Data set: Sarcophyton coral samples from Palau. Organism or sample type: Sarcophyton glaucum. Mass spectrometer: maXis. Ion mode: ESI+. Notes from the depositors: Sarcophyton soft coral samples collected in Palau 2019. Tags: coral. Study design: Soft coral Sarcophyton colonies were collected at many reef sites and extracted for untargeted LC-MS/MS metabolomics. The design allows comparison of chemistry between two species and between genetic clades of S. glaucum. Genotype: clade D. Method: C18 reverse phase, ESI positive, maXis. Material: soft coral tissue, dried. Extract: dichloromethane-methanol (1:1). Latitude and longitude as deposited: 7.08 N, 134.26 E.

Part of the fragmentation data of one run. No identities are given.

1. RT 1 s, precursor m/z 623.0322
| m/z | rel. int. |
|---|---|
| 623.0317 | 100 |
| 558.0147 | 27 |
| 541.0056 | 8 |
| 540.0037 | 84 |
| 478.9846 | 4 |
| 477.9856 | 32 |
| 475.9888 | 18 |
| 457.9789 | 5 |
| 455.9828 | 20 |
| 415.9655 | 11 |
| 413.9705 | 12 |
| 393.9626 | 17 |
| 351.9491 | 8 |
| 331.9437 | 11 |
| 289.9312 | 6 |
| 269.9201 | 4 |

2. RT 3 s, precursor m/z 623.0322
| m/z | rel. int. |
|---|---|
| 623.0317 | 100 |
| 558.0146 | 22 |
| 541.0057 | 9 |
| 540.0035 | 78 |
| 477.9848 | 30 |
| 475.9896 | 15 |
| 457.9760 | 4 |
| 455.9829 | 13 |
| 415.9662 | 10 |
| 413.9704 | 11 |
| 393.9643 | 15 |
| 353.9435 | 4 |
| 351.9496 | 6 |
| 331.9417 | 8 |
| 289.9297 | 5 |

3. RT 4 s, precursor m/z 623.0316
| m/z | rel. int. |
|---|---|
| 623.0319 | 100 |
| 558.0148 | 27 |
| 541.0072 | 10 |
| 540.0032 | 82 |
| 477.9859 | 31 |
| 475.9891 | 17 |
| 457.9785 | 4 |
| 455.9813 | 15 |
| 415.9648 | 11 |
| 413.9695 | 12 |
| 395.9574 | 4 |
| 393.9625 | 19 |
| 373.9540 | 4 |
| 351.9485 | 7 |
| 331.9423 | 9 |
| 290.9126 | 4 |
| 289.9294 | 8 |

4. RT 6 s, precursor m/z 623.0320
| m/z | rel. int. |
|---|---|
| 623.0320 | 100 |
| 558.0148 | 28 |
| 541.0068 | 11 |
| 540.0035 | 90 |
| 477.9844 | 35 |
| 475.9892 | 22 |
| 457.9783 | 5 |
| 455.9816 | 16 |
| 415.9651 | 14 |
| 413.9691 | 11 |
| 395.9594 | 5 |
| 393.9624 | 21 |
| 353.9449 | 4 |
| 351.9511 | 8 |
| 331.9426 | 11 |
| 290.9141 | 4 |
| 289.9299 | 6 |

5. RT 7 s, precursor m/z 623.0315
| m/z | rel. int. |
|---|---|
| 623.0317 | 100 |
| 558.0150 | 28 |
| 541.0057 | 11 |
| 540.0032 | 89 |
| 477.9845 | 35 |
| 475.9895 | 21 |
| 457.9764 | 6 |
| 455.9818 | 18 |
| 415.9644 | 13 |
| 413.9688 | 13 |
| 395.9594 | 4 |
| 393.9627 | 19 |
| 373.9573 | 4 |
| 353.9464 | 4 |
| 351.9503 | 9 |
| 331.9419 | 10 |
| 289.9294 | 6 |
| 269.9216 | 4 |

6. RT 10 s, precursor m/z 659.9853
| m/z | rel. int. |
|---|---|
| 622.0334 | 6 |
| 361.2301 | 8 |
| 359.2130 | 14 |
| 359.1608 | 5 |
| 358.1977 | 6 |
| 357.1943 | 30 |
| 356.1869 | 10 |
| 355.2117 | 23 |
| 355.1754 | 19 |
| 345.2271 | 18 |
| 344.2149 | 3 |
| 343.2142 | 25 |
| 342.1987 | 29 |
| 341.1983 | 100 |
| 340.1875 | 5 |
| 339.1835 | 20 |
| 327.2182 | 12 |
| 325.2017 | 23 |
| 276.9626 | 3 |
| 271.1915 | 4 |

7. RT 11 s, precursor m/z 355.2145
| m/z | rel. int. |
|---|---|
| 355.2120 | 100 |
| 353.1978 | 5 |
| 353.1676 | 6 |
| 313.1824 | 5 |
| 230.8785 | 5 |
| 171.0992 | 9 |
| 161.0741 | 5 |
| 142.9213 | 5 |
| 119.0546 | 5 |

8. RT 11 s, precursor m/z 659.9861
| m/z | rel. int. |
|---|---|
| 646.7746 | 3 |
| 622.0174 | 4 |
| 387.1734 | 3 |
| 362.2291 | 3 |
| 359.2039 | 8 |
| 358.1940 | 4 |
| 357.1958 | 16 |
| 356.2165 | 9 |
| 356.1839 | 6 |
| 355.2139 | 27 |
| 355.1752 | 24 |
| 345.2349 | 5 |
| 344.2146 | 7 |
| 343.2137 | 22 |
| 342.2023 | 28 |
| 341.1978 | 100 |
| 340.1916 | 8 |
| 339.1829 | 21 |
| 327.2183 | 7 |
| 326.2024 | 5 |
| 325.2002 | 17 |
| 323.1896 | 3 |

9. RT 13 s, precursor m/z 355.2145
| m/z | rel. int. |
|---|---|
| 308.1725 | 8 |
| 307.9503 | 8 |
| 296.9666 | 8 |
| 288.9405 | 9 |
| 250.9569 | 7 |
| 234.9467 | 24 |
| 222.9264 | 7 |
| 220.9622 | 26 |
| 219.9673 | 13 |
| 218.9639 | 100 |
| 216.9303 | 7 |
| 202.9505 | 16 |
| 200.9520 | 53 |
| 198.9208 | 10 |
| 192.9665 | 10 |
| 190.9671 | 22 |
| 184.9382 | 15 |
| 183.9392 | 8 |
| 182.9381 | 39 |
| 174.9511 | 9 |
| 172.9525 | 12 |
| 162.9672 | 8 |

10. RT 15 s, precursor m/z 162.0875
| m/z | rel. int. |
|---|---|
| 162.0875 | 100 |
| 160.0715 | 2 |
| 130.0570 | 2 |
| 128.0778 | 1 |
| 117.0787 | 1 |
| 116.0763 | 5 |
| 115.0320 | 1 |
| 103.0610 | 1 |
| 103.0061 | 3 |
| 102.0584 | 19 |
| 86.0610 | 1 |
| 84.9941 | 2 |
| 70.9741 | 2 |
| 70.0280 | 1 |
| 60.9890 | 1 |
| 60.0394 | 1 |
| 58.0271 | 1 |

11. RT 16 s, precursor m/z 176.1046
| m/z | rel. int. |
|---|---|
| 176.1047 | 32 |
| 174.0885 | 100 |
| 174.0029 | 3 |
| 142.0589 | 11 |
| 132.0514 | 3 |
| 128.0778 | 11 |
| 127.0331 | 15 |
| 126.0259 | 3 |
| 119.9593 | 2 |
| 117.0234 | 3 |
| 115.0616 | 5 |
| 114.0606 | 22 |
| 99.0674 | 4 |
| 98.0630 | 27 |
| 93.0229 | 3 |
| 92.8667 | 8 |
| 87.0322 | 3 |
| 84.9937 | 19 |
| 84.0458 | 2 |
| 83.0368 | 24 |
| 82.0294 | 10 |
| 75.0070 | 6 |

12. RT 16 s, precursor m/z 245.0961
| m/z | rel. int. |
|---|---|
| 245.0960 | 38 |
| 230.0716 | 28 |
| 209.0726 | 10 |
| 199.0872 | 7 |
| 199.0462 | 5 |
| 198.0586 | 7 |
| 187.0805 | 7 |
| 186.0772 | 100 |
| 185.0694 | 8 |
| 184.0620 | 31 |
| 166.0480 | 7 |
| 163.0601 | 6 |
| 155.0555 | 8 |
| 153.0407 | 6 |
| 151.0594 | 10 |
| 150.0521 | 20 |
| 138.0487 | 7 |
| 138.0281 | 5 |
| 137.0432 | 31 |
| 136.0383 | 5 |
| 118.0923 | 11 |
| 110.0296 | 5 |

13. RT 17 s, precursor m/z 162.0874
| m/z | rel. int. |
|---|---|
| 162.0876 | 100 |
| 160.0701 | 4 |
| 130.0552 | 4 |
| 126.0271 | 1 |
| 121.9237 | 1 |
| 117.0792 | 1 |
| 116.0759 | 6 |
| 103.0630 | 2 |
| 103.0055 | 4 |
| 102.0586 | 27 |
| 101.0272 | 3 |
| 86.0599 | 1 |
| 85.9970 | 1 |
| 85.0525 | 1 |
| 84.9939 | 1 |
| 84.9250 | 1 |
| 79.0172 | 1 |
| 71.0357 | 1 |
| 70.9741 | 2 |
| 60.9884 | 2 |
| 60.0430 | 3 |
| 58.0256 | 2 |

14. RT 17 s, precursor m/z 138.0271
| m/z | rel. int. |
|---|---|
| 138.0269 | 100 |
| 136.0115 | 4 |
| 125.0180 | 4 |
| 119.0049 | 3 |
| 111.0372 | 1 |
| 110.0284 | 16 |
| 110.0034 | 5 |
| 96.0096 | 8 |
| 95.0345 | 3 |
| 94.0309 | 53 |
| 94.0038 | 1 |
| 93.0227 | 18 |
| 92.0155 | 43 |
| 79.0046 | 8 |
| 77.9971 | 14 |
| 67.0148 | 3 |
| 65.0000 | 3 |

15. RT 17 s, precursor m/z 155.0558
| m/z | rel. int. |
|---|---|
| 155.0556 | 45 |
| 137.0426 | 11 |
| 111.0579 | 8 |
| 110.0518 | 58 |
| 109.0442 | 100 |
| 95.0269 | 24 |
| 68.0107 | 3 |

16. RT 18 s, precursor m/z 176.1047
| m/z | rel. int. |
|---|---|
| 176.1052 | 20 |
| 174.0882 | 100 |
| 173.9991 | 11 |
| 161.0829 | 14 |
| 160.0531 | 15 |
| 159.0619 | 18 |
| 145.0564 | 21 |
| 144.0521 | 23 |
| 142.0610 | 13 |
| 135.0645 | 14 |
| 132.0527 | 16 |
| 131.0387 | 16 |
| 128.0773 | 17 |
| 126.0254 | 13 |
| 114.0592 | 18 |
| 108.0505 | 20 |
| 100.0797 | 11 |
| 98.0630 | 33 |
| 84.9922 | 42 |
| 84.0457 | 11 |
| 83.0378 | 16 |
| 82.0275 | 16 |

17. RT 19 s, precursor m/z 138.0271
| m/z | rel. int. |
|---|---|
| 138.0274 | 100 |
| 136.0112 | 5 |
| 125.0174 | 2 |
| 124.0086 | 1 |
| 120.0120 | 1 |
| 119.0067 | 2 |
| 110.0283 | 11 |
| 110.0019 | 3 |
| 96.0108 | 8 |
| 95.0332 | 5 |
| 94.0307 | 58 |
| 93.0223 | 14 |
| 92.0152 | 49 |
| 91.0159 | 1 |
| 80.0122 | 2 |
| 79.0048 | 9 |
| 77.9971 | 16 |
| 67.0163 | 1 |
| 65.0004 | 5 |

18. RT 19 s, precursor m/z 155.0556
| m/z | rel. int. |
|---|---|
| 155.0557 | 44 |
| 137.0441 | 11 |
| 111.0566 | 11 |
| 110.0521 | 67 |
| 109.0443 | 100 |
| 95.0261 | 23 |

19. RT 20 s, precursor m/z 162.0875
| m/z | rel. int. |
|---|---|
| 162.0868 | 100 |
| 160.0709 | 4 |
| 144.0542 | 6 |
| 117.0385 | 2 |
| 116.0772 | 5 |
| 116.0288 | 3 |
| 115.0228 | 2 |
| 103.9733 | 2 |
| 103.0073 | 6 |
| 102.0583 | 19 |
| 91.0200 | 3 |
| 84.9893 | 5 |
| 60.9922 | 3 |

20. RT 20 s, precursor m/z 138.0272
| m/z | rel. int. |
|---|---|
| 138.0268 | 100 |
| 136.0102 | 2 |
| 125.0159 | 6 |
| 124.0120 | 1 |
| 121.0597 | 2 |
| 110.0279 | 13 |
| 110.0023 | 2 |
| 97.8986 | 1 |
| 96.0096 | 6 |
| 95.0329 | 4 |
| 94.0309 | 52 |
| 93.0227 | 12 |
| 92.0152 | 28 |
| 80.0134 | 4 |
| 79.0042 | 6 |
| 77.9969 | 9 |
| 77.0011 | 1 |
| 65.9965 | 1 |
| 64.9995 | 5 |

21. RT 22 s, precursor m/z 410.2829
| m/z | rel. int. |
|---|---|
| 410.2779 | 24 |
| 408.2662 | 14 |
| 408.2308 | 15 |
| 364.2026 | 17 |
| 337.2466 | 22 |
| 336.2433 | 100 |
| 318.2307 | 10 |
| 273.1674 | 7 |
| 255.1581 | 8 |
| 195.0965 | 7 |
| 173.0717 | 7 |
| 171.0937 | 8 |
| 169.0797 | 10 |
| 163.0861 | 12 |
| 163.0498 | 10 |
| 159.0915 | 9 |
| 147.0906 | 12 |
| 145.0741 | 10 |
| 133.0729 | 14 |
| 123.0492 | 7 |
| 105.0380 | 14 |
| 95.0530 | 8 |

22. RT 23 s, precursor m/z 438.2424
| m/z | rel. int. |
|---|---|
| 436.2607 | 33 |
| 436.2245 | 35 |
| 406.2517 | 37 |
| 393.2408 | 22 |
| 392.2360 | 58 |
| 390.2163 | 42 |
| 374.2274 | 24 |
| 373.2172 | 83 |
| 358.1912 | 48 |
| 346.1887 | 21 |
| 344.1777 | 47 |
| 262.1255 | 23 |
| 261.1200 | 100 |
| 232.1169 | 30 |
| 206.0979 | 35 |
| 192.0796 | 53 |
| 171.0931 | 22 |
| 163.0502 | 31 |
| 149.0685 | 24 |
| 147.0545 | 20 |
| 138.0638 | 60 |
| 135.0528 | 19 |

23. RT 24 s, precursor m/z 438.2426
| m/z | rel. int. |
|---|---|
| 438.2462 | 62 |
| 436.2592 | 33 |
| 406.2509 | 49 |
| 404.2316 | 24 |
| 394.2448 | 29 |
| 393.2368 | 26 |
| 392.2342 | 100 |
| 390.2172 | 47 |
| 373.2163 | 29 |
| 362.2210 | 28 |
| 358.1914 | 37 |
| 346.1913 | 42 |
| 345.1759 | 30 |
| 262.1252 | 34 |
| 261.1194 | 87 |
| 254.1221 | 23 |
| 192.0808 | 70 |
| 191.0717 | 27 |
| 173.0745 | 24 |
| 161.0708 | 30 |
| 151.0861 | 28 |
| 138.0630 | 23 |

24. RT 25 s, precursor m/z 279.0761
| m/z | rel. int. |
|---|---|
| 279.0759 | 17 |
| 214.0964 | 2 |
| 213.0942 | 22 |
| 206.0170 | 3 |
| 205.0252 | 4 |
| 204.0229 | 52 |
| 187.0119 | 2 |
| 186.0108 | 41 |
| 155.9857 | 51 |
| 125.0600 | 6 |
| 125.0417 | 3 |
| 124.0571 | 100 |
| 123.0483 | 4 |
| 122.0412 | 9 |
| 110.0283 | 3 |
| 109.0173 | 3 |
| 108.0124 | 61 |
| 107.0284 | 2 |
| 95.0258 | 5 |
| 93.0208 | 3 |
| 92.0152 | 28 |

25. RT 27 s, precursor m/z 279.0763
| m/z | rel. int. |
|---|---|
| 279.0764 | 12 |
| 214.0962 | 2 |
| 213.0936 | 22 |
| 205.0249 | 3 |
| 204.0232 | 47 |
| 187.0131 | 2 |
| 186.0107 | 34 |
| 156.9892 | 4 |
| 155.9857 | 45 |
| 125.0605 | 7 |
| 125.0421 | 3 |
| 124.0574 | 100 |
| 123.0482 | 3 |
| 122.0409 | 9 |
| 110.0278 | 3 |
| 109.0154 | 3 |
| 108.0122 | 64 |
| 107.0280 | 4 |
| 95.0267 | 6 |
| 93.0210 | 4 |
| 92.0149 | 35 |
| 64.9999 | 2 |

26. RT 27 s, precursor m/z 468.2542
| m/z | rel. int. |
|---|---|
| 468.2553 | 7 |
| 466.2373 | 4 |
| 451.1866 | 4 |
| 424.2542 | 9 |
| 423.2484 | 30 |
| 422.2467 | 100 |
| 407.2268 | 6 |
| 404.2360 | 7 |
| 391.2232 | 19 |
| 390.2195 | 80 |
| 363.2245 | 11 |
| 362.2226 | 45 |
| 348.2076 | 13 |
| 330.1942 | 11 |
| 221.1182 | 4 |
| 220.1137 | 4 |
| 207.1050 | 9 |
| 206.0970 | 6 |
| 183.0941 | 4 |
| 177.0669 | 6 |
| 159.0579 | 4 |
| 96.0492 | 4 |

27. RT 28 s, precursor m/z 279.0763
| m/z | rel. int. |
|---|---|
| 279.0757 | 14 |
| 214.0985 | 3 |
| 213.0938 | 22 |
| 206.0188 | 3 |
| 205.0232 | 3 |
| 204.0226 | 46 |
| 187.0137 | 4 |
| 186.0101 | 34 |
| 155.9855 | 48 |
| 125.0605 | 6 |
| 125.0406 | 4 |
| 124.0570 | 100 |
| 123.0480 | 4 |
| 122.0409 | 10 |
| 110.0297 | 3 |
| 109.0158 | 7 |
| 108.0126 | 68 |
| 95.0261 | 6 |
| 93.0200 | 2 |
| 92.0149 | 39 |
| 84.9233 | 2 |
| 64.9993 | 5 |

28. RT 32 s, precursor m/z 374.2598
| m/z | rel. int. |
|---|---|
| 374.2588 | 100 |
| 372.2376 | 7 |
| 357.2494 | 9 |
| 356.2546 | 6 |
| 203.0854 | 9 |
| 189.0680 | 10 |
| 183.0939 | 8 |
| 181.0770 | 7 |
| 177.0690 | 9 |
| 173.0743 | 12 |
| 163.0498 | 11 |
| 159.0929 | 7 |
| 157.0760 | 9 |
| 145.0736 | 9 |
| 143.0568 | 7 |
| 137.0311 | 8 |
| 133.0729 | 9 |
| 131.0568 | 11 |
| 119.0547 | 15 |
| 93.0390 | 6 |
| 91.0189 | 8 |
| 81.0351 | 8 |

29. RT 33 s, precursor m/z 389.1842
| m/z | rel. int. |
|---|---|
| 389.1855 | 100 |
| 387.2145 | 7 |
| 387.1682 | 24 |
| 372.2417 | 11 |
| 359.1867 | 12 |
| 357.1623 | 7 |
| 343.1755 | 10 |
| 341.1713 | 11 |
| 289.1295 | 7 |
| 279.0455 | 7 |
| 223.0759 | 7 |
| 195.0892 | 9 |
| 191.0820 | 10 |
| 171.0905 | 8 |
| 163.0505 | 10 |
| 159.0936 | 12 |
| 159.0588 | 8 |
| 149.0650 | 7 |
| 135.0537 | 10 |
| 119.0554 | 8 |
| 107.0526 | 8 |
| 105.0383 | 8 |

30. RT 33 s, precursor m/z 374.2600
| m/z | rel. int. |
|---|---|
| 374.2606 | 100 |
| 372.2301 | 11 |
| 356.2517 | 23 |
| 311.1869 | 15 |
| 201.1067 | 20 |
| 189.1053 | 15 |
| 189.0664 | 14 |
| 175.0877 | 18 |
| 171.0907 | 16 |
| 157.0745 | 14 |
| 155.0596 | 12 |
| 145.0743 | 13 |
| 144.0652 | 12 |
| 143.0589 | 21 |
| 135.0526 | 12 |
| 133.0737 | 16 |
| 131.0554 | 15 |
| 121.0703 | 11 |
| 121.0334 | 17 |
| 109.0329 | 15 |
| 107.0547 | 11 |
| 105.0384 | 12 |
